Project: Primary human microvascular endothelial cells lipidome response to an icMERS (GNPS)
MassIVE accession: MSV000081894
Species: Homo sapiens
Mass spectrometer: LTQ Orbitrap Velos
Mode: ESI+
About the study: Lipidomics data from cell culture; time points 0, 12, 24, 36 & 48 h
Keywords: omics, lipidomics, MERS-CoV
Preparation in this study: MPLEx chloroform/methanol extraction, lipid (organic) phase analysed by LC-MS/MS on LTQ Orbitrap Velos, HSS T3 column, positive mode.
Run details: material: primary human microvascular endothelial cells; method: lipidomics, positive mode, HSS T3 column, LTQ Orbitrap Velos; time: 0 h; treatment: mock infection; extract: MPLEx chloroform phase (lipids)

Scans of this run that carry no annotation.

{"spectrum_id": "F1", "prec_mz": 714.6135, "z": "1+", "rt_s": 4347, "ions": [[369.3286, 1000], [696.7823, 36], [697.6430, 216]]}

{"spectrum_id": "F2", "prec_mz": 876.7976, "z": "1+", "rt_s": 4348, "ions": [[549.5281, 65], [551.5497, 46], [575.5716, 160], [577.5650, 1000], [579.5648, 225], [603.5896, 417], [605.6096, 250], [631.6152, 35], [859.1531, 46], [859.8854, 126]]}

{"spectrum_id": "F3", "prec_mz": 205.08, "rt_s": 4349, "ions": [[96.8328, 1000], [99.7012, 900], [101.7699, 749], [113.3245, 858], [127.2439, 931], [127.7859, 853], [153.7241, 905], [164.0183, 738], [176.3824, 788]]}

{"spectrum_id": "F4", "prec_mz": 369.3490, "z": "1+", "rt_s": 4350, "ions": [[95.0848, 40], [109.1005, 57], [121.1006, 28], [123.1162, 32], [133.1005, 24], [135.1163, 93], [147.1162, 132], [149.1318, 50], [161.1317, 121], [175.1473, 57], [189.1631, 37], [201.1629, 26], [203.1787, 41], [215.1785, 49], [229.1937, 29], [233.2253, 37], [243.2095, 58], [257.2252, 41], [259.2409, 50], [273.2562, 31], [287.2721, 42], [369.3501, 1000]]}

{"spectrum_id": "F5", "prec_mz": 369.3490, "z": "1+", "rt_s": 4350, "ions": [[135.1095, 518], [147.1116, 546], [149.1406, 334], [161.1185, 700], [163.1375, 153], [179.1257, 153], [189.1374, 415], [201.1593, 143], [203.1860, 441], [215.1738, 334], [217.1805, 256], [219.2265, 226], [229.1838, 345], [233.1842, 615], [243.1961, 1000], [247.3082, 239], [257.2137, 564], [259.2033, 583], [273.2288, 404], [285.2980, 211], [287.2260, 650], [313.2696, 191]]}

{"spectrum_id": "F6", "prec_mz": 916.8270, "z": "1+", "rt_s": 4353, "ions": [[561.5332, 37], [575.5655, 26], [577.5823, 83], [589.6055, 203], [591.5789, 115], [603.6216, 536], [605.6217, 60], [615.6542, 93], [617.6125, 1000], [618.2408, 21], [619.6202, 55], [629.6404, 64], [631.6472, 268], [643.6403, 125], [645.6663, 107], [659.6638, 37], [881.8403, 52], [899.2886, 49], [899.9496, 444]]}

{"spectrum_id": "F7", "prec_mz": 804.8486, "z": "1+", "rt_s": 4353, "ions": [[91.1016, 23], [95.0843, 31], [98.0371, 23], [109.0999, 47], [111.1157, 34], [121.1000, 32], [125.0000, 38], [137.1324, 28], [184.0726, 1000], [197.8357, 26], [267.2634, 41], [338.3798, 26], [358.1131, 23], [381.8601, 25], [392.1338, 24], [437.1336, 26], [505.5270, 28], [509.4109, 27], [510.7202, 23], [656.4214, 29], [673.0698, 29], [786.8431, 76]]}

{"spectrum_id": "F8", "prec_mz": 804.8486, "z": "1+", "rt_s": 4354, "ions": [[184.0703, 36], [241.1843, 39], [255.2580, 38], [269.2422, 37], [283.2186, 58], [297.3318, 50], [311.2944, 45], [325.2449, 71], [339.4070, 51], [353.2899, 50], [367.4057, 68], [395.4789, 46], [409.3332, 53], [423.4378, 38], [465.3264, 44], [507.5604, 45], [619.5940, 51], [751.8696, 43], [769.8378, 392], [786.0453, 72], [787.0931, 336], [787.8438, 1000]]}

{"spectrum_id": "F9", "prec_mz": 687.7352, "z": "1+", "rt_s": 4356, "ions": [[165.1092, 85], [365.3189, 91], [379.3551, 87], [393.4223, 86], [407.4228, 82], [421.4742, 115], [435.4735, 104], [449.5296, 102], [463.4784, 126], [477.4586, 128], [491.5440, 91], [505.5288, 111], [519.5737, 132], [533.5692, 97], [547.5460, 104], [561.6426, 119], [575.6465, 104], [589.7617, 119], [603.6725, 156], [617.7441, 127], [631.6945, 147], [669.7504, 1000]]}

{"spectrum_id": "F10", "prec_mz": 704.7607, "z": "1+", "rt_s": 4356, "ions": [[184.0584, 62], [284.2668, 499], [312.3828, 35], [320.3315, 48], [326.3297, 35], [340.3507, 597], [380.3557, 236], [563.6030, 26], [606.7378, 20], [646.6847, 22], [668.7729, 30], [669.7279, 107], [685.7811, 24], [686.8589, 363], [687.7778, 1000]]}

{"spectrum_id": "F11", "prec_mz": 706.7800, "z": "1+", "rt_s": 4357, "ions": [[153.1052, 20], [184.0335, 36], [284.3531, 21], [285.2358, 21], [300.3031, 22], [328.3641, 48], [340.4166, 22], [341.3976, 23], [342.3362, 28], [356.3484, 90], [370.3195, 22], [688.6747, 158], [689.7087, 1000]]}

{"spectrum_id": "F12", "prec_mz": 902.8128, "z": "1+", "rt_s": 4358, "ions": [[271.2269, 33], [289.2470, 76], [341.3471, 21], [575.5707, 46], [577.6746, 58], [579.6065, 1000], [601.6222, 258], [602.7621, 25], [603.6038, 956], [605.6157, 123], [629.6367, 235], [631.6763, 84], [633.6754, 52], [868.0071, 75], [884.1102, 22], [885.1935, 79], [885.9468, 450]]}

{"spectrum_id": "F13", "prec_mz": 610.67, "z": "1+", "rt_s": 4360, "ions": [[591.8145, 1000], [592.9207, 51]]}

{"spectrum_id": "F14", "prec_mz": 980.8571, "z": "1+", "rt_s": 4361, "ions": [[603.6636, 24], [605.6285, 93], [625.6115, 159], [629.6196, 38], [631.6387, 88], [633.6475, 126], [653.6291, 198], [655.6287, 42], [657.6749, 39], [659.6589, 116], [679.6383, 146], [681.6984, 132], [687.6951, 211], [707.6589, 68], [715.7631, 72], [945.9145, 56], [963.3318, 96], [963.9414, 1000]]}

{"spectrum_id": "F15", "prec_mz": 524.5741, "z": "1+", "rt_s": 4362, "ions": [[268.2991, 40], [272.2942, 26], [282.3146, 1000], [286.3092, 43], [296.3302, 22], [300.3251, 20], [352.3927, 48], [394.4396, 40], [436.4861, 190], [524.5748, 237]]}

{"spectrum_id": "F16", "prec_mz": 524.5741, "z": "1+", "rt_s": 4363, "ions": [[272.3343, 47], [282.3363, 1000], [282.9382, 35], [506.6582, 20]]}

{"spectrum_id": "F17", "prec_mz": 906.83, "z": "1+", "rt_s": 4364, "ions": [[549.5433, 26], [550.5621, 67], [551.5442, 55], [577.5795, 189], [578.5955, 391], [579.5674, 390], [603.6245, 103], [604.6797, 360], [605.6793, 687], [606.6600, 1000], [607.5840, 991], [631.6437, 66], [632.6453, 237], [633.6239, 331], [634.6382, 60], [635.6522, 74], [660.6772, 66], [661.6428, 97], [888.9728, 37], [889.8862, 404]]}

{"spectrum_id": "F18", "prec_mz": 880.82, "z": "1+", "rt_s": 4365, "ions": [[524.5013, 35], [525.4966, 30], [551.5472, 105], [552.5468, 142], [553.5351, 131], [577.6758, 236], [578.6458, 781], [579.5992, 1000], [580.5667, 771], [581.5131, 733], [605.6087, 181], [606.5981, 716], [607.5529, 933], [634.6183, 47], [635.6135, 63], [863.0237, 36], [863.8430, 212]]}

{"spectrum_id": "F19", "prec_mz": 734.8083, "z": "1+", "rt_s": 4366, "ions": [[169.1895, 21], [184.0471, 47], [300.3314, 23], [370.4074, 30], [536.6827, 77], [716.1252, 44], [717.7149, 1000]]}

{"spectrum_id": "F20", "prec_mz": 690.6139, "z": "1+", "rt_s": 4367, "ions": [[95.0852, 376], [97.1007, 595], [107.0790, 320], [109.1005, 926], [111.1159, 524], [123.1160, 681], [125.1316, 331], [149.1318, 276], [151.1476, 338], [184.0709, 353], [260.2374, 275], [321.1929, 337], [356.3890, 1000], [366.3748, 497], [368.3913, 282], [371.0033, 260], [458.8117, 296], [645.9213, 274], [672.7266, 290]]}

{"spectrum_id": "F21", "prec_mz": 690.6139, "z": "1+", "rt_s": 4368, "ions": [[340.3418, 40], [356.4271, 49], [366.2735, 32], [369.3087, 1000], [422.4671, 21], [536.6196, 80], [630.7816, 22], [632.7322, 28], [644.8848, 22], [654.7411, 28], [671.7687, 46], [672.7501, 218], [673.6654, 288]]}

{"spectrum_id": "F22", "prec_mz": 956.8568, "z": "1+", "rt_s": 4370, "ions": [[575.5529, 46], [577.5806, 89], [601.5883, 194], [603.5912, 300], [605.6090, 42], [606.6153, 22], [629.6311, 545], [631.6357, 341], [633.6544, 24], [634.6752, 23], [655.7479, 60], [657.6592, 1000], [658.4001, 20], [659.6544, 258], [683.6646, 93], [685.6875, 117], [687.7034, 59], [922.0394, 126], [939.2462, 116], [939.9455, 967]]}

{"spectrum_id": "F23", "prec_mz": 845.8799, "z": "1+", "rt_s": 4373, "ions": [[184.1691, 52], [536.6305, 37], [537.6448, 165], [561.6450, 37], [576.6557, 31], [593.4006, 59], [660.7316, 102], [760.5926, 29], [769.8877, 27], [771.8796, 30], [773.6627, 28], [786.0261, 42], [787.1033, 28], [787.9960, 55], [788.8914, 39], [789.9136, 100], [792.9469, 38], [809.9015, 142], [810.9025, 262], [811.9694, 37], [827.8876, 910], [828.9171, 1000]]}

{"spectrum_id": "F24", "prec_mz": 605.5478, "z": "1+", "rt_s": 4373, "ions": [[93.0693, 202], [95.0849, 1000], [97.1006, 481], [107.0850, 152], [109.1007, 662], [111.0803, 52], [111.1163, 213], [121.1007, 405], [123.1164, 299], [135.1164, 341], [137.1320, 114], [139.1112, 42], [149.1319, 156], [163.1476, 58], [165.1632, 52], [247.2411, 64], [265.2517, 66], [294.3146, 51], [350.3762, 45], [351.3797, 41], [352.3912, 38], [605.5475, 136]]}

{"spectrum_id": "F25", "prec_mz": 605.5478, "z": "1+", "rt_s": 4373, "ions": [[135.1028, 116], [137.1020, 74], [149.1022, 108], [239.2683, 91], [247.2308, 215], [249.2606, 82], [265.2445, 1000], [266.2807, 119], [267.2485, 302], [275.2687, 115], [293.2926, 364], [294.3069, 222], [295.3472, 88], [313.3427, 72], [321.2719, 283], [341.3158, 311], [349.3258, 107], [350.4020, 232], [351.3803, 129], [531.5906, 191], [587.6109, 146], [588.6738, 69]]}

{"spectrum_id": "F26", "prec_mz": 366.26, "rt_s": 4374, "ions": [[95.1102, 183], [109.1402, 140], [197.0174, 128], [212.1901, 108], [223.2832, 132], [230.2478, 136], [249.2907, 101], [266.1548, 116], [269.2975, 108], [279.2764, 142], [281.9740, 145], [291.2061, 245], [305.2285, 103], [307.1088, 133], [309.1060, 909], [311.2780, 278], [320.0581, 124], [324.3416, 137], [339.0926, 157], [340.0921, 247], [348.2211, 786], [349.2924, 1000]]}

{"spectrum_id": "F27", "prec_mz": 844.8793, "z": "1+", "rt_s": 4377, "ions": [[184.1270, 72], [536.6429, 228], [560.6342, 26], [576.6105, 28], [659.7167, 163], [701.1620, 23], [701.9819, 50], [758.9814, 24], [785.0273, 31], [787.0443, 57], [787.9517, 26], [788.8986, 247], [792.0280, 40], [799.0203, 50], [802.9016, 20], [808.9926, 131], [809.9296, 229], [813.0426, 24], [816.9847, 39], [826.9376, 754], [827.9214, 1000]]}

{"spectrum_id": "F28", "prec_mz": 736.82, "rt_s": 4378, "ions": [[356.3746, 86], [370.4532, 22], [371.4069, 29], [372.4083, 30], [680.8575, 67], [701.8364, 24], [718.8331, 213], [719.8190, 1000], [736.8282, 253]]}

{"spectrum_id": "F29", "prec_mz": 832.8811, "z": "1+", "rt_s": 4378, "ions": [[124.9993, 28], [184.0726, 1000], [239.2357, 21], [267.2669, 42], [548.5741, 53], [814.8710, 20]]}

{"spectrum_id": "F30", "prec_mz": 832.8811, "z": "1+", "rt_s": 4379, "ions": [[184.0033, 138], [548.5754, 117], [550.6377, 32], [566.5953, 43], [576.6695, 21], [594.6467, 28], [758.9037, 44], [779.8667, 111], [797.0322, 50], [797.9047, 1000], [814.9055, 218], [815.8854, 253]]}

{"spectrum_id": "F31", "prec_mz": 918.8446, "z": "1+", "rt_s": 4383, "ions": [[549.5040, 28], [563.5150, 192], [577.5588, 227], [591.5497, 751], [593.5479, 29], [603.5699, 133], [605.5680, 726], [617.6025, 503], [619.5734, 1000], [620.1836, 30], [631.5833, 232], [633.5890, 201], [645.5901, 393], [647.6157, 91], [659.6131, 204], [673.6493, 51], [883.8070, 26], [901.1611, 49], [901.8683, 394]]}

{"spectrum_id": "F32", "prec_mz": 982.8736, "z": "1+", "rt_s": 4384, "ions": [[577.5319, 49], [603.5397, 94], [605.5743, 43], [627.5667, 89], [629.5864, 22], [631.5940, 113], [633.5936, 53], [655.5905, 162], [657.6176, 40], [659.6204, 53], [681.5981, 93], [683.6260, 308], [685.6251, 32], [687.7375, 46], [709.6241, 71], [711.6265, 29], [715.6483, 33], [947.8362, 110], [965.8612, 1000]]}

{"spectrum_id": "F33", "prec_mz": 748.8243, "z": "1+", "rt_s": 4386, "ions": [[184.0597, 40], [342.4150, 84], [356.3919, 21], [364.3450, 27], [713.8565, 59], [729.8103, 27], [730.9837, 271], [731.8837, 1000]]}

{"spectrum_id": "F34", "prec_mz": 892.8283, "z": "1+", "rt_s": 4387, "ions": [[537.5215, 62], [551.5621, 57], [563.5558, 66], [565.5813, 169], [577.6318, 215], [579.6218, 507], [591.6290, 1000], [592.6859, 20], [593.6210, 536], [605.6150, 489], [607.6432, 124], [619.6588, 597], [621.6320, 163], [633.6516, 127], [635.6549, 22], [647.6959, 54], [649.7016, 30], [875.1395, 33], [875.9424, 146]]}

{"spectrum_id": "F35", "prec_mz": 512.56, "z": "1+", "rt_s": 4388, "ions": [[339.3784, 23], [340.3848, 21], [356.3877, 217], [357.3903, 941], [358.3935, 1000]]}

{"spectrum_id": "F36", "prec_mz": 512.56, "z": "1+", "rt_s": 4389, "ions": [[356.5277, 233], [357.4590, 954], [358.3889, 1000], [359.0848, 20]]}

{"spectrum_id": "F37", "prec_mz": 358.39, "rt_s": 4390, "ions": [[338.4140, 23], [339.4378, 250], [340.4277, 275], [358.3904, 1000]]}

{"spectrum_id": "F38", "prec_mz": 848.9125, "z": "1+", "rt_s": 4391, "ions": [[217.1161, 25], [537.4138, 23], [549.5048, 186], [550.6266, 36], [551.5684, 95], [563.6706, 32], [575.5110, 270], [577.5665, 228], [589.7551, 22], [592.7125, 26], [603.6844, 41], [773.0047, 42], [773.9319, 76], [788.8828, 29], [792.9661, 33], [793.7607, 23], [795.9017, 207], [813.2957, 68], [813.9500, 665], [830.9268, 389], [831.8986, 1000], [848.9236, 601]]}

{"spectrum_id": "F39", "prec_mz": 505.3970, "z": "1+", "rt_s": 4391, "ions": [[139.1015, 32], [155.1053, 59], [207.1822, 33], [253.1261, 40], [277.2978, 51], [283.0453, 42], [319.2248, 36], [341.1638, 73], [353.2927, 34], [354.4010, 55], [355.3111, 36], [379.3858, 56], [403.7225, 73], [408.6932, 54], [447.2719, 84], [448.4438, 45], [449.5151, 44], [464.5037, 39], [487.5537, 1000], [488.3837, 235], [489.4605, 33], [496.8262, 97]]}

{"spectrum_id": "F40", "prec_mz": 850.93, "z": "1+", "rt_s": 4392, "ions": [[549.5364, 32], [551.5374, 154], [577.5378, 267], [579.6653, 37], [605.5961, 39], [795.9000, 31], [815.0150, 90], [815.9474, 145], [832.9554, 1000], [833.8574, 100], [850.9402, 141]]}

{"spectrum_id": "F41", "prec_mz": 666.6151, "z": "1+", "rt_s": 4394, "ions": [[117.8748, 250], [215.8378, 284], [222.0887, 228], [257.1552, 250], [271.2074, 280], [272.2935, 1000], [279.3016, 360], [282.3164, 424], [283.0194, 234], [300.3267, 667], [311.1652, 234], [338.3735, 376], [353.3985, 348], [379.6692, 288], [423.7193, 246], [464.3862, 314], [508.4417, 218], [511.4280, 223], [555.7436, 229], [576.6390, 644], [588.9351, 281], [596.4432, 263]]}

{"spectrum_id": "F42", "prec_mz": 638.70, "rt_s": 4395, "ions": [[324.8236, 54], [325.8772, 78], [352.8518, 55], [353.8857, 94], [620.0181, 1000]]}

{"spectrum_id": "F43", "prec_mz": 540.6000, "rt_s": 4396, "ions": [[300.3248, 434], [301.3280, 1000], [302.3313, 556], [329.3593, 45], [330.3639, 35], [339.3794, 50], [340.3837, 30], [540.5975, 70]]}

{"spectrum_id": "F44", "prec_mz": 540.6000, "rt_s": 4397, "ions": [[301.3630, 1000], [302.2792, 568]]}

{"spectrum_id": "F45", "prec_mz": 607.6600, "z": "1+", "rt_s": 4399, "ions": [[590.7338, 1000]]}

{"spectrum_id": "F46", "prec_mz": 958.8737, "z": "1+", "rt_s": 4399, "ions": [[575.5355, 52], [577.5556, 41], [603.5674, 492], [605.6121, 23], [631.5938, 851], [657.6523, 25], [659.6248, 1000], [660.3131, 28], [685.6404, 50], [687.6343, 393], [923.8528, 28], [940.9003, 24], [941.8979, 404]]}

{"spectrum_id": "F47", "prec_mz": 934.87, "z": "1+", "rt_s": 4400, "ions": [[93.0693, 164], [95.0849, 1000], [96.0883, 254], [97.1005, 492], [107.0850, 141], [109.1006, 664], [110.1039, 160], [111.1163, 242], [121.1006, 398], [123.1163, 381], [135.1163, 394], [136.1197, 138], [137.1319, 174], [149.1319, 205], [578.5202, 181], [579.5248, 177], [605.5469, 146], [606.5511, 280], [607.5551, 312], [634.5831, 188], [635.5861, 211], [661.6035, 174]]}

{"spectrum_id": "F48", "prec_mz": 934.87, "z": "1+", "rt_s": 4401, "ions": [[550.5794, 54], [577.5857, 177], [578.6182, 469], [579.5803, 421], [604.6592, 94], [605.6827, 533], [606.6469, 958], [607.5977, 1000], [631.6914, 62], [632.6884, 238], [633.6886, 483], [634.6547, 610], [635.6190, 746], [659.7921, 111], [660.7195, 435], [661.6572, 639], [662.6187, 50], [663.6970, 56], [688.7562, 230], [689.6876, 352], [917.1978, 88], [917.9618, 560]]}

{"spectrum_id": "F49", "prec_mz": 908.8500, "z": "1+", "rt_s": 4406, "ions": [[551.6068, 32], [552.5707, 70], [553.5901, 54], [577.5697, 40], [578.6093, 125], [579.5997, 247], [580.6077, 179], [581.6088, 173], [605.6826, 223], [606.6539, 792], [607.6254, 1000], [608.6257, 324], [609.6354, 331], [633.6841, 74], [634.7311, 278], [635.6872, 386], [636.6779, 22], [637.6799, 27], [662.7163, 24], [663.7358, 36], [890.9925, 37], [891.9319, 142]]}

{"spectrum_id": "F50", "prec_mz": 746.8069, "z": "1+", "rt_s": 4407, "ions": [[183.9839, 96], [284.3065, 63], [326.3734, 34], [354.4126, 23], [368.3098, 22], [562.7301, 21], [605.5436, 161], [648.7938, 27], [672.7929, 20], [710.7871, 59], [711.8990, 156], [728.7637, 503], [729.7836, 1000]]}

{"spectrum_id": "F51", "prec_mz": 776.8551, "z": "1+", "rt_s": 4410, "ions": [[300.2375, 21], [370.4132, 38], [758.9039, 251], [759.8743, 1000]]}

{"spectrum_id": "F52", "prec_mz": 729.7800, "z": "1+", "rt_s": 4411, "ions": [[165.1239, 80], [337.3785, 86], [351.4099, 73], [393.3996, 76], [421.5137, 80], [435.4514, 70], [449.5101, 81], [463.4450, 100], [477.4956, 97], [505.5881, 99], [519.6149, 89], [533.5915, 79], [547.6901, 89], [561.7337, 115], [589.7553, 82], [603.7493, 88], [617.6962, 89], [631.7280, 84], [645.7570, 125], [659.7795, 105], [673.8129, 117], [711.8529, 1000]]}

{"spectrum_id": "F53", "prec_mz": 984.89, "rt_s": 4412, "ions": [[575.5579, 33], [577.6021, 97], [599.6680, 34], [601.5729, 131], [603.5641, 75], [605.6193, 132], [629.6180, 254], [631.6680, 48], [633.6672, 52], [657.6381, 200], [659.7007, 87], [661.6762, 51], [683.6656, 155], [685.6925, 431], [687.7141, 254], [711.7156, 154], [713.7018, 86], [715.7183, 92], [949.9457, 161], [967.9208, 1000], [968.5458, 22]]}

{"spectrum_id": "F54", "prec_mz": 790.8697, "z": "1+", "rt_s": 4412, "ions": [[296.3303, 5], [506.5645, 5], [520.5805, 6], [534.5959, 105], [535.5989, 39], [538.5904, 10], [562.6269, 8], [772.8619, 34], [773.8665, 20], [790.8715, 1000]]}

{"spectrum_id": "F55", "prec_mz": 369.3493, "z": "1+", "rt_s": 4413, "ions": [[95.0849, 68], [109.1006, 89], [121.1006, 47], [123.1164, 51], [133.1007, 41], [135.1164, 137], [147.1163, 191], [149.1319, 80], [161.1319, 179], [163.1475, 38], [175.1475, 83], [189.1631, 53], [203.1788, 56], [215.1787, 70], [229.1942, 46], [233.2256, 44], [243.2097, 78], [257.2256, 62], [259.2411, 73], [273.2569, 42], [287.2722, 50], [369.3504, 1000]]}

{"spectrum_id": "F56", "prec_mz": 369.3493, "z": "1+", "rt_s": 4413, "ions": [[135.1271, 463], [147.1322, 455], [149.1095, 304], [161.1409, 609], [175.1467, 305], [179.1653, 164], [189.1757, 500], [203.1707, 469], [205.2172, 220], [215.1764, 349], [217.1671, 229], [219.2202, 274], [229.2090, 305], [233.2334, 629], [243.2044, 1000], [247.2648, 246], [257.2476, 521], [259.2685, 453], [273.2946, 363], [285.2605, 196], [287.2677, 577], [313.3278, 201]]}

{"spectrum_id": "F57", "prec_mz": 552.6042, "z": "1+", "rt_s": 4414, "ions": [[272.2940, 26], [282.3147, 42], [296.3302, 95], [300.3251, 299], [310.3459, 346], [314.3407, 27], [328.3566, 8], [338.3773, 32], [340.3926, 12], [352.3915, 13], [356.3880, 29], [380.4243, 14], [394.4395, 15], [398.4346, 9], [422.4706, 16], [464.5175, 68], [534.5963, 35], [552.6061, 1000]]}

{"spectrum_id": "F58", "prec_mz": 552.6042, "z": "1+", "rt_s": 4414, "ions": [[272.3292, 90], [282.3463, 62], [300.3533, 1000], [301.0112, 39], [314.3796, 99], [328.3896, 29], [338.4133, 72], [352.4104, 37], [356.4154, 128], [380.4585, 41], [398.4903, 36], [422.4925, 54], [496.5449, 21], [534.6376, 145], [535.6505, 80]]}

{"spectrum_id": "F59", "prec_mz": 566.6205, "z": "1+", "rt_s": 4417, "ions": [[272.2939, 44], [282.3144, 1000], [286.3091, 36], [300.3249, 46], [352.3922, 20], [394.4393, 25], [436.4858, 167], [478.5329, 68], [566.6192, 131]]}

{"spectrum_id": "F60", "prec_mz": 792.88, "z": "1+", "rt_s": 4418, "ions": [[507.5686, 13], [521.5840, 17], [534.5962, 110], [535.5991, 269], [536.6030, 65], [539.5938, 21], [563.6299, 23], [773.8649, 118], [774.8697, 42], [792.8779, 1000]]}

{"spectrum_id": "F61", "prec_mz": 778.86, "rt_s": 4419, "ions": [[356.4131, 93], [370.4373, 24], [371.3499, 30], [372.4084, 33], [743.7200, 49], [759.8524, 33], [760.9774, 247], [761.8671, 1000]]}

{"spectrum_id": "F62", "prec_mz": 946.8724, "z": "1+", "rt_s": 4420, "ions": [[549.5974, 52], [563.5566, 123], [577.5544, 132], [591.6010, 318], [603.6021, 50], [605.5992, 127], [617.6403, 44], [619.6259, 423], [631.6375, 44], [633.6362, 143], [645.7025, 558], [647.6282, 1000], [649.6772, 138], [659.6465, 126], [661.6608, 149], [673.6810, 250], [675.6937, 145], [687.7063, 207], [701.7015, 61], [883.9745, 46], [929.2608, 61], [929.9820, 245]]}

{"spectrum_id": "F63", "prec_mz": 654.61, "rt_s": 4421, "ions": [[318.2362, 112], [342.4052, 143], [369.4215, 338], [375.3298, 136], [382.3680, 114], [398.4328, 138], [447.4310, 124], [481.7603, 114], [524.7134, 109], [528.6700, 110], [593.8644, 141], [594.5756, 131], [596.5523, 154], [597.7177, 153], [599.2579, 612], [607.9557, 112], [608.7581, 161], [615.7891, 153], [619.3939, 137], [626.8389, 177], [636.7896, 1000], [637.7350, 261]]}
